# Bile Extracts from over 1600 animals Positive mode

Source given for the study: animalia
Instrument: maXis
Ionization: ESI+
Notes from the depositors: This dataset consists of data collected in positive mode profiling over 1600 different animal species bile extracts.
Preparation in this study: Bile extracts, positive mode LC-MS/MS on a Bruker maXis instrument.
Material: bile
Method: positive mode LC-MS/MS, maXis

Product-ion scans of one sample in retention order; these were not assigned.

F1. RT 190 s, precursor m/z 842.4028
{"ms2": [[842.4044, 999], [743.3277, 94], [744.3199, 54], [157.0846, 47], [215.1381, 47], [448.2272, 44], [744.3611, 43], [184.0777, 41], [244.1313, 40], [173.0906, 40], [127.0848, 37], [413.1967, 36], [201.1273, 35], [229.1490, 35], [238.1042, 35], [432.1025, 33], [228.1305, 33], [245.1263, 33]]}

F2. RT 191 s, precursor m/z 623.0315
{"ms2": [[540.0064, 999], [623.0327, 898], [477.9889, 409], [558.0151, 379], [475.9955, 267], [393.9703, 263], [455.9894, 224], [413.9758, 151], [331.9543, 139], [541.0118, 132], [415.9712, 121], [351.9599, 105], [289.9459, 99], [457.9831, 79], [287.9476, 65], [353.9520, 62], [269.9356, 57], [291.9415, 54]]}

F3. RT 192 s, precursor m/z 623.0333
{"ms2": [[540.0053, 999], [623.0314, 880], [477.9896, 380], [558.0159, 353], [475.9940, 262], [393.9699, 247], [455.9869, 178], [331.9537, 140], [413.9743, 140], [415.9688, 138], [541.0031, 110], [289.9391, 68], [351.9559, 68], [290.9268, 62], [373.9633, 57], [478.9840, 55], [269.9369, 50], [391.9729, 48]]}

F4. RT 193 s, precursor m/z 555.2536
{"ms2": [[245.1120, 999], [226.1183, 810], [173.0943, 656], [229.1541, 370], [364.1616, 355], [110.0659, 250], [414.1514, 221], [183.1470, 202], [114.0670, 194], [120.0788, 192], [177.0855, 168], [185.1636, 166], [414.1811, 161], [326.1742, 154], [393.2467, 151], [209.0837, 133], [326.2108, 132], [340.1921, 128]]}

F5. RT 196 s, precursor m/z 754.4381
{"ms2": [[229.1504, 999], [213.0876, 184], [314.1328, 184], [328.1876, 152], [427.2495, 130], [409.2410, 121], [185.1638, 120], [171.1153, 117], [199.1136, 112], [213.1603, 97], [330.2068, 88], [181.0960, 83], [526.2856, 82], [314.0981, 80], [187.1122, 74], [340.1793, 74], [296.1219, 74], [230.1628, 64]]}

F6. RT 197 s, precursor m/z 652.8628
{"ms2": [[426.2320, 999], [215.1366, 869], [212.1037, 323], [272.1584, 320], [427.2388, 308], [596.3351, 280], [155.0844, 224], [426.1718, 151], [326.2059, 150], [411.2611, 122], [171.1176, 120], [578.3296, 120], [199.1081, 117], [216.1353, 116], [312.1841, 113], [485.3165, 109], [229.1489, 102], [187.1051, 98]]}

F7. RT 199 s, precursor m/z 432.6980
{"ms2": [[120.0797, 999], [110.0707, 865], [249.0987, 559], [267.1146, 404], [414.1824, 394], [121.0840, 227], [216.1268, 223], [136.0801, 211], [221.1039, 203], [263.1377, 189], [201.1163, 172], [107.0868, 151], [257.1445, 148], [212.1177, 145], [324.1424, 137], [166.0913, 135], [166.0634, 130], [285.1254, 120]]}

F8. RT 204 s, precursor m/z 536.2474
{"ms2": [[237.1225, 999], [110.0719, 736], [136.0750, 631], [120.0787, 324], [235.1212, 206], [193.1017, 163], [218.1122, 162], [263.1294, 160], [237.0879, 153], [147.0757, 147], [166.0616, 145], [238.1215, 144], [207.1222, 133], [282.1222, 132], [225.1013, 128], [130.0489, 126], [197.1030, 122], [317.1493, 121]]}

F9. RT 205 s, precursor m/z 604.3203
{"ms2": [[387.2219, 999], [369.2130, 874], [233.1493, 771], [256.1291, 703], [155.0811, 668], [365.1941, 587], [132.1019, 431], [337.1976, 430], [215.1374, 429], [228.1341, 423], [478.2734, 419], [272.1604, 378], [388.2216, 333], [538.2278, 321], [110.0681, 270], [167.0946, 254], [143.1174, 248], [195.0887, 231]]}

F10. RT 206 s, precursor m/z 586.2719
{"ms2": [[197.1274, 999], [231.0614, 986], [203.0663, 539], [185.0550, 438], [225.1240, 383], [158.0444, 188], [247.1317, 168], [198.1317, 164], [201.1250, 156], [132.1013, 141], [458.3252, 137], [455.1809, 124], [298.1357, 102], [226.1238, 93], [294.1467, 84], [232.0643, 78], [229.1587, 76], [362.1593, 76]]}

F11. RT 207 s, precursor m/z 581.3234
{"ms2": [[213.1609, 999], [185.1666, 841], [136.0717, 280], [229.1570, 236], [245.1134, 188], [312.2166, 164], [215.1411, 157], [114.0676, 154], [187.1082, 150], [458.3294, 148], [235.1086, 141], [235.1455, 128], [211.1449, 120], [175.1203, 109], [229.1197, 108], [256.1360, 106], [207.1158, 101], [214.1660, 97]]}

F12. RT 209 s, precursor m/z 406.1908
{"ms2": [[237.1221, 999], [235.1174, 642], [136.0748, 605], [110.0702, 584], [303.1436, 441], [166.0612, 336], [192.1030, 268], [400.1915, 267], [120.0800, 236], [217.1312, 172], [174.0956, 161], [304.1412, 155], [382.1902, 149], [207.1212, 145], [313.1317, 135], [193.0970, 134], [283.1396, 119], [285.1361, 102]]}

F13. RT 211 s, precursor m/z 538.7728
{"ms2": [[274.1386, 999], [256.1283, 498], [337.1994, 324], [195.0885, 319], [155.0819, 316], [120.0787, 307], [365.1944, 290], [520.2178, 273], [167.0903, 272], [159.0755, 231], [275.1340, 220], [258.1451, 177], [143.1206, 163], [207.1124, 158], [110.0699, 149], [478.2748, 131], [308.1696, 131], [251.1476, 125]]}

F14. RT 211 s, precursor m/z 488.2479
{"ms2": [[173.0917, 999], [195.0883, 256], [110.0711, 217], [167.0954, 192], [337.1950, 121], [365.1944, 115], [174.0928, 73], [463.1886, 73], [478.2705, 67], [178.0618, 60], [143.1176, 56], [263.1460, 53], [223.1531, 48], [308.1689, 47], [338.2041, 45], [485.1566, 44], [485.1856, 40], [196.0815, 37]]}

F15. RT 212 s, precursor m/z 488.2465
{"ms2": [[173.0910, 999], [167.0930, 393], [195.0864, 317], [110.0688, 281], [143.1147, 188], [337.1992, 161], [365.1886, 144], [463.1946, 133], [178.0608, 106], [171.1179, 92], [114.0674, 91], [174.0951, 90], [120.0819, 89], [223.1585, 81], [366.1992, 72], [450.2819, 71], [308.1616, 68], [251.1494, 65]]}

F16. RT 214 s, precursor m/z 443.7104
{"ms2": [[229.1526, 999], [230.1592, 190], [197.1655, 179], [389.0812, 175], [316.0946, 159], [129.1017, 143], [185.0909, 141], [230.1088, 129], [213.0877, 119], [311.2124, 113], [242.1871, 104], [229.0535, 101], [294.1747, 89], [223.1443, 82], [367.1544, 81], [372.0634, 80], [224.1537, 76], [224.1797, 74]]}

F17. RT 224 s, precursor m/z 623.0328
{"ms2": [[540.0064, 999], [623.0331, 969], [477.9885, 413], [558.0194, 346], [393.9698, 271], [455.9880, 228], [475.9944, 224], [331.9530, 142], [413.9776, 141], [541.0081, 137], [415.9720, 123], [351.9598, 93], [478.9766, 75], [289.9449, 60], [290.9289, 55], [457.9732, 54], [269.9386, 51], [291.9354, 49]]}

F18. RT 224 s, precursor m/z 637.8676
{"ms2": [[227.1742, 999], [199.1811, 646], [326.2346, 292], [171.1501, 202], [213.1562, 178], [228.1758, 161], [425.3108, 149], [120.0813, 110], [261.1541, 101], [327.2513, 101], [114.0734, 93], [199.1424, 93], [187.1075, 92], [362.2124, 90], [227.1313, 86], [171.1198, 82], [230.1069, 82], [185.1634, 79]]}

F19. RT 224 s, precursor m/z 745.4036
{"ms2": [[263.1379, 999], [185.1294, 625], [488.2852, 571], [286.1730, 410], [226.1582, 303], [157.1331, 301], [264.1377, 221], [421.2255, 173], [342.1285, 164], [489.2796, 156], [226.1224, 153], [203.0969, 130], [187.1064, 129], [717.3461, 121], [296.1054, 116], [455.2186, 112], [330.1763, 108], [213.0939, 101]]}

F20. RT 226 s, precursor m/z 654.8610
{"ms2": [[213.1586, 999], [185.1674, 317], [136.0753, 216], [312.2178, 175], [214.1654, 169], [229.1598, 169], [147.1127, 150], [171.0685, 135], [263.1313, 124], [551.2882, 118], [211.1445, 115], [267.2053, 103], [244.1565, 94], [227.1814, 91], [185.1402, 88], [184.0795, 87], [362.1724, 83], [653.3206, 80]]}

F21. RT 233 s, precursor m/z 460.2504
{"ms2": [[157.0999, 999], [209.1346, 205], [126.0216, 183], [197.1364, 161], [110.0742, 138], [208.0586, 132], [223.1517, 121], [155.0802, 118], [158.1008, 117], [152.0631, 116], [197.1118, 113], [337.2521, 106], [211.1467, 102], [221.1264, 100], [252.0547, 100], [143.0876, 97], [159.1128, 97], [211.1221, 97]]}

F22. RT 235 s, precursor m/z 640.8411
{"ms2": [[229.1543, 999], [230.1564, 144], [229.1099, 79], [300.1910, 53], [187.1079, 49], [514.1309, 37], [627.2349, 29], [417.0643, 27], [247.1317, 26], [639.3360, 26], [516.3565, 25], [214.1893, 24], [570.1971, 24], [230.1206, 24], [245.1126, 23], [159.1129, 22], [186.0907, 22], [638.2110, 21]]}

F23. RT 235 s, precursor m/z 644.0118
{"ms2": [[229.1556, 999], [230.1610, 161], [570.2328, 103], [187.1127, 95], [417.0846, 88], [230.1391, 71], [627.2128, 64], [231.1715, 58], [389.1078, 55], [114.0692, 52], [229.1077, 50], [209.1360, 49], [169.0930, 48], [514.1613, 48], [346.1945, 47], [628.2349, 47], [215.1397, 46], [524.2836, 46]]}

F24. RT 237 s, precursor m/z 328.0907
{"ms2": [[229.0616, 999], [257.0519, 343], [211.0535, 274], [230.0630, 230], [258.0570, 123], [183.0594, 121], [233.0428, 114], [239.0406, 99], [251.0490, 94], [238.0616, 85], [152.0628, 74], [258.0309, 63], [229.0987, 62], [282.0851, 58], [300.0889, 48], [215.0228, 47], [115.0649, 46], [155.0669, 46]]}

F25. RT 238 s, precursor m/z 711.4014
{"ms2": [[227.1749, 999], [326.2422, 618], [199.1803, 477], [425.3101, 148], [228.1790, 132], [199.1430, 123], [171.1501, 106], [327.2445, 88], [136.0771, 87], [489.3058, 76], [397.3187, 68], [312.2270, 67], [213.1584, 65], [588.3725, 59], [200.1822, 59], [426.3156, 54], [417.7146, 53], [560.3804, 51]]}

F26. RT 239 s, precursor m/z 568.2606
{"ms2": [[197.1291, 999], [437.1663, 340], [225.1222, 270], [326.1350, 123], [198.1327, 93], [280.1279, 92], [504.2480, 88], [185.0566, 79], [522.2617, 74], [438.1568, 72], [130.0769, 61], [265.1853, 58], [523.2589, 53], [391.2312, 52], [426.2136, 51], [152.1069, 51], [213.0799, 50], [298.1426, 47]]}

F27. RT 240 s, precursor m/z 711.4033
{"ms2": [[227.1753, 999], [326.2423, 673], [199.1805, 629], [199.1475, 207], [327.2455, 118], [312.2289, 108], [136.0762, 107], [171.1469, 99], [228.1810, 99], [425.3174, 98], [397.3155, 93], [588.3881, 91], [489.3058, 83], [213.1620, 66], [277.1598, 61], [376.2188, 61], [444.2856, 58], [185.1657, 58]]}

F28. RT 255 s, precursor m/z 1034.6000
{"ms2": [[462.2658, 999], [480.2761, 555], [463.2692, 335], [498.2868, 326], [481.2797, 186], [337.2509, 143], [516.2978, 120], [499.2896, 105], [464.2674, 95], [1031.5931, 56], [482.2771, 54], [517.3011, 40], [338.2546, 38], [1032.5968, 38], [500.2877, 32], [319.2403, 23], [465.2695, 21], [518.3001, 13]]}

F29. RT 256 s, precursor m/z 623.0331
{"ms2": [[623.0303, 999], [540.0061, 994], [477.9883, 388], [558.0181, 338], [393.9707, 257], [475.9919, 226], [455.9880, 210], [331.9519, 150], [413.9768, 150], [415.9729, 143], [541.0095, 134], [351.9596, 84], [289.9438, 72], [478.9840, 63], [457.9805, 57], [353.9532, 52], [395.9631, 52], [125.9909, 48]]}

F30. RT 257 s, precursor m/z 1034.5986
{"ms2": [[462.2657, 999], [480.2757, 596], [463.2695, 334], [498.2862, 333], [481.2789, 205], [337.2510, 132], [516.2985, 122], [499.2903, 110], [464.2666, 100], [482.2776, 59], [1031.5950, 58], [517.3005, 43], [500.2883, 38], [338.2557, 37], [1032.5986, 35], [319.2423, 21], [465.2675, 20], [518.3009, 14]]}
